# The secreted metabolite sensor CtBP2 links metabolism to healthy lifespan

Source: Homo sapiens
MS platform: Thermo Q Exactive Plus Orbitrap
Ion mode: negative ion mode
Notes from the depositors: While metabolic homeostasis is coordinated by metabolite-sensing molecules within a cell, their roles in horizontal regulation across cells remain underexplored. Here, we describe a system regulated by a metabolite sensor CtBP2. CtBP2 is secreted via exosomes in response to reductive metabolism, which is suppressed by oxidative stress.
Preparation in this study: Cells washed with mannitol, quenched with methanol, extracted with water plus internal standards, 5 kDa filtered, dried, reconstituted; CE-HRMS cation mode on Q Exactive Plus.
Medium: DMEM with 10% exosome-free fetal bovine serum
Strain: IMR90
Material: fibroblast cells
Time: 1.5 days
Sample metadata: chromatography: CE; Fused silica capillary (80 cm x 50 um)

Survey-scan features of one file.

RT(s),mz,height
152,96.969,6.1e5
152,78.959,3.9e5
154,78.959,4.1e5
157,78.959,4.1e5
158,96.969,6.4e5
161,96.970,7.2e5
161,78.959,4.6e5
164,78.959,4.7e5
167,141.017,3.0e6
171,96.970,4.6e5
172,96.970,5.3e5
172,96.969,4.9e5
173,78.959,4.2e5
174,96.970,6.1e5
175,96.969,5.9e5
179,96.970,6.6e5
181,78.959,4.3e5
185,78.959,4.1e5
186,96.969,6.2e5
188,78.959,4.1e5
190,96.970,6.6e5
190,78.959,4.3e5
191,201.025,5.4e5
193,96.970,4.8e5
194,96.969,5.2e5
197,96.970,5.7e5
198,96.970,6.0e5
198,78.959,3.8e5
202,96.969,6.1e5
202,78.959,4.1e5
203,96.970,5.4e5
204,96.970,5.7e5
205,96.969,6.3e5
205,96.970,6.6e5
206,78.959,3.9e5
208,96.970,6.1e5
208,78.959,4.0e5
209,78.959,4.2e5
210,96.970,6.6e5
212,96.970,5.8e5
213,78.959,4.2e5
214,96.970,6.2e5
216,78.959,4.2e5
218,96.970,6.9e5
218,78.959,4.4e5
220,96.970,6.4e5
223,78.959,4.1e5
224,96.969,7.9e5
224,78.959,4.6e5
225,96.970,6.2e5
226,78.959,4.3e5
227,173.104,9.8e5
229,78.959,3.9e5
230,78.959,4.1e5
231,78.959,4.5e5
232,96.970,6.8e5
237,78.959,4.4e5
240,78.959,4.6e5
240,96.970,7.4e5
243,78.959,4.5e5
245,96.970,6.6e5
246,96.970,7.0e5
246,78.959,4.5e5
247,323.146,5.9e5
253,96.970,7.1e5
253,78.959,4.6e5
256,485.199,5.0e5
259,96.970,7.0e5
259,78.959,4.5e5
262,96.969,6.7e5
262,78.959,4.3e5
264,78.959,4.4e5
265,96.970,7.1e5
265,78.959,4.8e5
266,96.970,7.2e5
266,78.959,4.7e5
269,78.959,4.7e5
271,78.959,4.6e5
272,96.970,7.4e5
273,96.970,6.6e5
275,96.970,7.2e5
276,78.959,4.6e5
277,96.970,7.6e5
277,78.959,4.6e5
280,78.959,4.5e5
283,96.970,7.0e5
286,78.959,4.7e5
286,96.970,7.5e5
287,279.048,6.6e5
288,181.072,3.8e7
290,241.093,6.5e7
290,363.150,4.3e7
290,182.075,1.2e7
290,423.171,3.7e6
290,163.061,2.6e6
290,296.135,2.2e6
290,183.076,2.1e6
290,279.048,9.3e5
290,181.095,4.2e5
290,181.067,4.1e5
290,181.047,3.6e5
290,361.135,2.8e6
290,225.062,1.3e6
290,359.119,9.4e5
290,271.067,6.4e5
290,285.083,6.3e5
290,271.103,5.2e5
290,343.124,4.4e5
290,357.104,4.2e5
290,255.072,3.9e5
290,195.051,3.8e5
290,87.009,3.8e5
290,177.040,3.6e5
293,241.093,1.5e7
293,182.075,3.8e6
293,271.067,3.5e6
293,227.077,1.5e6
293,285.082,1.3e6
293,103.004,1.2e6
293,118.998,8.4e5
293,257.088,6.4e5
293,228.072,4.8e5
293,101.024,4.2e5
293,177.040,4.2e5
293,179.056,4.0e5
293,270.083,6.6e5
293,244.067,5.1e5
293,214.069,5.0e5
294,75.009,1.1e6
294,116.983,1.4e6
294,88.004,1.0e6
294,105.019,5.8e5
295,87.009,7.0e5
295,159.030,4.3e5
295,177.040,4.0e5
295,161.045,3.8e5
295,143.035,3.7e5
295,113.024,3.5e5
297,225.062,1.1e6
297,361.135,6.6e5
297,255.072,4.4e5
297,257.088,1.5e6
297,270.083,5.4e5
297,287.098,3.7e5
298,227.077,2.7e6
298,163.061,7.9e5
299,181.072,6.8e7
299,241.093,1.9e7
299,363.151,1.7e7
299,182.075,4.2e6
299,228.072,1.7e6
299,312.166,1.4e6
299,423.172,1.4e6
299,256.104,1.1e6
299,270.119,5.0e5
299,298.150,4.2e5
299,327.141,2.8e6
299,285.082,1.9e6
299,103.004,1.0e6
299,362.145,1.0e6
299,346.150,7.2e5
299,118.998,6.9e5
299,317.072,4.7e5
299,133.014,4.0e5
300,279.048,9.5e5
300,271.067,6.8e5
301,116.983,4.0e5
301,130.087,5.9e5
301,103.004,4.1e5
303,145.062,1.0e6
304,164.072,4.6e5
306,118.051,3.8e5
307,145.062,1.5e6
309,164.072,7.0e5
309,118.051,4.7e5
311,180.066,6.5e5
312,118.051,6.2e5
312,145.062,2.1e6
314,145.062,2.3e6
314,96.969,4.9e5
316,181.072,1.5e6
317,118.051,1.3e6
318,96.969,4.9e5
321,96.969,4.8e5
322,124.007,9.7e5
324,124.007,1.1e6
328,96.969,5.7e5
330,78.959,3.6e5
331,96.970,5.5e5
331,78.959,3.7e5
333,96.969,5.7e5
334,96.970,6.1e5
335,78.959,4.0e5
336,96.969,6.4e5
339,78.959,4.0e5
341,78.959,4.7e5
342,78.959,5.0e5
343,96.969,7.7e5
344,78.959,4.8e5
346,96.969,7.8e5
